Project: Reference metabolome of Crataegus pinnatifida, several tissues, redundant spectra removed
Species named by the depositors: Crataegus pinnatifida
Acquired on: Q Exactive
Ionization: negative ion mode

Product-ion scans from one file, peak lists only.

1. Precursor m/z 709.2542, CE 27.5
59.0138	1,
73.0296	2,
99.0088	1,
99.9258	10,
116.9286	100,
116.9719	1,
117.0194	2,
649.3832	2

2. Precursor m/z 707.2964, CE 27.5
59.0138	1,
71.0137	1,
78.9590	5,
79.9572	2,
96.9601	100,
116.9285	1,
647.3629	1

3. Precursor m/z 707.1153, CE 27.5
79.9573	2,
96.9601	100,
191.0562	1,
255.0306	1,
271.0248	2,
300.0280	3,
609.1471	2

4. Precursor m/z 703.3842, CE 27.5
92.1012	100,
134.9375	39,
249.3159	38,
273.1483	38

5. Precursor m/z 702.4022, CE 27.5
61.9883	40,
82.9543	100,
84.0092	77,
84.9514	5,
119.0503	33,
163.0403	35,
272.0142	2,
332.0573	3,
347.3067	2,
359.3029	2,
453.3380	14,
529.1736	3,
541.3055	2,
617.3845	37

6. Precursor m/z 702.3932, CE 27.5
59.0139	2,
61.9883	100,
71.0139	1,
89.0246	2,
642.4046	1,
666.3824	1

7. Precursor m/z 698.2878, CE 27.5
59.0139	4,
61.9884	100,
92.1081	4,
214.9458	1

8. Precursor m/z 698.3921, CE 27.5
61.9884	100,
121.0297	4,
122.0330	2

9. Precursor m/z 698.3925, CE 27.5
61.9883	100,
181.0510	1,
182.0536	1

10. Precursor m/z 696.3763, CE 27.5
61.9883	100,
119.0501	1

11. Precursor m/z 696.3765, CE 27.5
61.9884	100

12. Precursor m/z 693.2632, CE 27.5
59.0139	3,
71.0138	2,
85.0297	1,
89.0245	2,
101.0243	1,
119.0502	100,
133.0294	1,
163.0401	78,
173.0455	2,
191.0561	1,
323.1336	2,
324.1375	2,
325.0934	10,
367.1601	2

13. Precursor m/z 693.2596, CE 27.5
59.0140	1,
71.0139	1,
73.0296	1,
99.9259	12,
116.9287	100,
117.0195	1

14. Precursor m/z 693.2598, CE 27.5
59.0139	2,
73.0294	1,
99.9258	12,
116.9286	100

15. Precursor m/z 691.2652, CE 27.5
59.0139	2,
71.0138	2,
78.9591	4,
79.9574	2,
89.0244	1,
96.9601	100,
101.0244	1,
653.3748	1,
655.3940	3

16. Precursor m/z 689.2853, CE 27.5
78.9590	5,
79.9573	3,
96.9601	100

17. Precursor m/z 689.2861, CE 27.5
78.9592	5,
79.9574	2,
96.9601	100

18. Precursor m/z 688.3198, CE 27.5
59.0139	3,
61.9883	100,
71.0137	3,
73.0295	1,
85.0294	1,
89.0244	2,
101.0244	2,
113.0244	1,
332.2319	1,
627.3331	4,
628.3370	7

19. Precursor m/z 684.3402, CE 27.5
59.0139	1,
122.0374	15,
152.0355	100

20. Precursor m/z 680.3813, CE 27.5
61.9883	100

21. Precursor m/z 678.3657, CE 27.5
61.9883	100

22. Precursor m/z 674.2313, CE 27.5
61.9883	100,
191.0559	1

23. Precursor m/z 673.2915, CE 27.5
78.9591	8,
79.9574	2,
96.9601	100,
209.1183	1

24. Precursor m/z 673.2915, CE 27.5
78.9591	8,
79.9574	3,
96.9602	100

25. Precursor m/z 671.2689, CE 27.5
73.0001	10,
73.8843	10,
243.0635	12,
671.2744	100

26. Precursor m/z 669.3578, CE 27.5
117.0344	6,
119.0503	82,
121.0295	3,
128.9678	2,
145.0304	11,
147.0455	2,
163.0402	82,
192.7799	2,
313.9573	1,
469.3347	15,
633.3813	100,
634.3835	2

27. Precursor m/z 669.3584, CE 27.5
71.9805	1,
117.0351	2,
119.0504	96,
120.0539	2,
121.0298	3,
125.8525	1,
145.0299	6,
147.0457	1,
163.0403	100,
469.3338	12,
510.2497	1,
631.3690	8,
633.3809	82,
645.8433	1

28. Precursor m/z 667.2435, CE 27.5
59.0139	2,
73.0297	2,
99.0088	1,
99.9259	8,
116.9286	100,
117.0195	3

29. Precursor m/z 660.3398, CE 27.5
74.9806	4,
82.9542	100,
84.0091	80,
84.9518	5,
155.1594	4,
170.0243	4,
408.0479	4,
487.8334	5,
594.3861	5

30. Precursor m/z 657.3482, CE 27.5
59.0139	100,
96.9933	1,
141.0171	36,
279.2337	1

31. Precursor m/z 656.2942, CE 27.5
59.0139	6,
61.9884	100,
518.2751	1

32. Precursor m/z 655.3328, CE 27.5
59.0139	100,
96.9931	2,
141.0171	36,
275.0615	2,
277.2174	2,
359.2174	1,
391.1962	1,
535.2770	1

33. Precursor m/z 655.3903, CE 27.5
79.9576	9,
80.9653	8,
96.9601	78,
101.0244	2,
116.9291	2,
138.9710	4,
241.0026	12,
420.1531	2,
655.3890	100

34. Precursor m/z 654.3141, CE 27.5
61.9884	100,
85.0297	1

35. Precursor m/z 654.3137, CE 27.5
61.9883	100

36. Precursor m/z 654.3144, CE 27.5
59.0139	6,
61.9884	100,
516.2961	1

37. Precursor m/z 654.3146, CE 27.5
61.9883	100

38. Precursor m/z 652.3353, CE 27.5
59.0139	1,
61.9884	100,
73.0296	2

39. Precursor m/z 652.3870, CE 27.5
61.9884	100,
78.9590	15,
184.2344	1,
249.9862	1,
300.0003	1,
447.1398	1

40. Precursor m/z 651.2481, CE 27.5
59.0139	2,
73.0294	1,
99.9258	10,
116.9287	100,
116.9724	1,
117.0195	2

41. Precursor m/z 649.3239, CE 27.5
59.0139	100,
71.0139	2,
73.0297	2,
85.0294	4,
99.9259	9,
109.0299	1,
116.9286	87,
117.9287	2,
121.0299	1,
127.0406	1,
511.2690	4,
529.2816	39,
589.3021	3

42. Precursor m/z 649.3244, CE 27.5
53.9677	1,
59.0139	100,
60.0621	1,
73.0297	1,
89.0244	2,
99.9261	1,
116.9286	21,
126.9566	1,
135.0447	1,
260.3094	1,
278.0901	1

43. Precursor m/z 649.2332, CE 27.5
99.9259	10,
116.9287	100

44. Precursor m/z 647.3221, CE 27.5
59.0138	9,
61.9884	3,
68.9958	2,
71.0140	5,
85.0296	4,
89.0248	4,
99.9259	9,
101.0247	4,
112.9856	1,
114.9344	4,
116.9287	100,
587.3320	1,
611.3452	7,
647.3193	28

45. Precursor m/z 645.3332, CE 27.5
59.0139	3,
63.0271	1,
71.0143	1,
92.1085	2,
102.0069	1,
116.9295	2,
178.0930	2,
487.3433	37,
572.4244	2,
645.3335	100

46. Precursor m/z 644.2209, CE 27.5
59.0139	1,
61.9883	100,
191.0562	1

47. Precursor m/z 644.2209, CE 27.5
59.0139	1,
61.9883	100,
191.0562	1

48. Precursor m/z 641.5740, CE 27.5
92.1013	1,
96.9601	5,
283.2647	100

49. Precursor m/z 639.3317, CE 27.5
50.9731	16,
61.9884	100,
68.0852	19,
87.0455	18,
358.7991	19,
392.8617	20,
475.5768	21,
527.1384	24

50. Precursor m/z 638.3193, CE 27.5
59.0139	3,
61.9884	100

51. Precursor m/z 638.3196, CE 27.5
59.0139	1,
61.9884	100

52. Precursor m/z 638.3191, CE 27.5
59.0139	5,
61.9883	100,
500.3020	1

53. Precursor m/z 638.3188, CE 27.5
59.0139	3,
61.9884	100,
121.0296	2

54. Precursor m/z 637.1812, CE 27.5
59.0139	1,
73.0296	2,
99.9259	7,
116.9286	100,
117.0195	2,
117.9287	2,
120.9965	1

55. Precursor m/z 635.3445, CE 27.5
59.0139	100,
497.2919	34,
515.3032	4,
575.3252	1

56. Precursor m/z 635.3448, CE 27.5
59.0140	100,
225.0927	2,
497.2920	37,
515.3035	5

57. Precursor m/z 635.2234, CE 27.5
78.9592	3,
79.9575	2,
96.9602	100

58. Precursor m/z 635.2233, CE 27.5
78.9590	3,
79.9573	1,
96.9601	100

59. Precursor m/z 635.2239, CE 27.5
78.9591	4,
79.9574	1,
96.9602	100

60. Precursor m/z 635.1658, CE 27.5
73.0294	1,
99.9258	6,
114.9343	3,
116.9286	100,
117.0194	2,
117.9287	1,
195.0670	1

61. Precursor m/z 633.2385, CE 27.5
59.0139	1,
99.9259	11,
116.9287	100

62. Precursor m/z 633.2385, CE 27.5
59.0139	1,
99.9259	11,
116.9287	100

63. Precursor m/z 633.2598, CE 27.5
99.9259	9,
116.9287	100,
116.9724	5,
117.0195	1

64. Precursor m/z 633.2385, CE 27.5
59.0139	1,
99.9259	11,
116.9287	100

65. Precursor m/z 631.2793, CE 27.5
78.9590	8,
79.9574	2,
96.9601	100

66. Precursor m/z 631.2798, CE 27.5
78.9591	6,
79.9575	2,
96.9601	100

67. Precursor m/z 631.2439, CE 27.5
99.9259	9,
116.9287	100,
116.9725	2,
117.0195	1

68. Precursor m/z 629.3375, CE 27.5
59.0139	6,
92.1083	5,
116.9290	9,
202.1885	5,
238.8682	5,
302.3103	5,
322.6966	5,
400.8898	5,
441.3364	18,
560.6182	5,
569.3102	7,
599.3315	20,
627.6237	5,
629.3403	100

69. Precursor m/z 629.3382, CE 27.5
59.0139	23,
92.1012	3,
114.9342	7,
132.9819	22,
174.9926	52,
218.9830	2,
273.7770	2,
335.7408	2,
391.2981	3,
395.0317	1,
407.3323	27,
443.6714	2,
629.3381	100

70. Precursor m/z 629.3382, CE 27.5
59.0140	3,
61.9885	2,
91.0885	2,
116.9286	3,
143.1372	2,
153.0621	2,
191.0558	2,
195.0156	2,
207.1840	2,
253.1446	2,
471.3496	43,
547.0504	2,
629.3395	100

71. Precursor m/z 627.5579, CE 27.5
96.9601	4,
269.2491	100,
270.2531	1

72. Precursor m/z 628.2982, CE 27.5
59.0138	1,
61.9884	100

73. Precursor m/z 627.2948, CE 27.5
59.0139	2,
61.9884	4,
78.9591	6,
79.9574	3,
96.9601	100,
513.2881	4,
627.2981	3

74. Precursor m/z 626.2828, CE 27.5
59.0138	2,
61.9883	100

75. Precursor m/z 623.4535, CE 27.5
58.0071	18,
61.9883	33,
64.9261	15,
92.1070	27,
114.9347	22,
116.9287	100,
120.1064	19,
200.8293	16,
309.2060	34,
313.2382	31,
426.2475	24,
502.1903	20,
504.8497	17,
508.4888	23

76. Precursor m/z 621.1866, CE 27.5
73.0295	3,
99.9259	8,
116.9287	100,
117.0194	2,
117.9288	1

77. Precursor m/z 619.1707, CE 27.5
59.0139	3,
71.0138	2,
73.0294	2,
89.0244	2,
96.9599	1,
99.0089	2,
99.9259	7,
114.9341	6,
116.9287	100,
117.0196	3,
191.0559	1,
583.2644	3

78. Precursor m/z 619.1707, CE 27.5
59.0139	3,
71.0138	2,
73.0294	2,
89.0244	2,
96.9599	1,
99.0089	2,
99.9259	7,
114.9341	6,
116.9287	100,
117.0196	3,
191.0559	1,
583.2644	3

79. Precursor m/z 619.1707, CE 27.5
59.0139	3,
96.9600	3,
99.9259	8,
109.0296	2,
116.9286	100,
117.0195	2,
135.0454	3,
145.0297	3,
149.0610	3,
177.0557	2,
189.0560	4,
191.0560	2,
207.0668	2,
221.0460	2

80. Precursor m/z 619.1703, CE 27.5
73.0295	2,
96.9601	5,
99.0087	1,
99.9259	7,
116.9286	100,
117.0194	4,
135.0451	1,
145.0294	1

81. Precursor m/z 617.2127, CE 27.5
78.9592	1,
79.9575	1,
96.9602	100,
98.9560	1

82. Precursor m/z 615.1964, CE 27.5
78.9591	2,
79.9573	2,
96.9601	100,
135.0453	1

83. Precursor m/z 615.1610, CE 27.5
59.0139	1,
61.9884	1,
78.9590	2,
79.9575	2,
88.9881	1,
96.9601	100,
135.0454	1

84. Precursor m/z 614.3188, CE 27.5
59.0139	2,
61.9883	100,
71.0139	1,
165.0556	1

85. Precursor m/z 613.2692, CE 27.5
78.9590	6,
79.9574	3,
96.9601	100

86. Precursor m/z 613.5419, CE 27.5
116.9287	2,
255.2333	100

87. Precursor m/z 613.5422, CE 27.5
116.9286	4,
255.2334	100

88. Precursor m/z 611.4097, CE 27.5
156.8293	77,
202.7587	100,
214.9970	87,
227.1520	94

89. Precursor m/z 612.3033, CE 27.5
61.9883	100,
552.3179	2

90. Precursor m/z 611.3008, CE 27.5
59.6742	68,
79.7212	73,
82.6817	70,
92.3160	78,
125.0969	100

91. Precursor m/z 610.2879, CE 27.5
59.0140	2,
61.9884	100,
550.3088	1
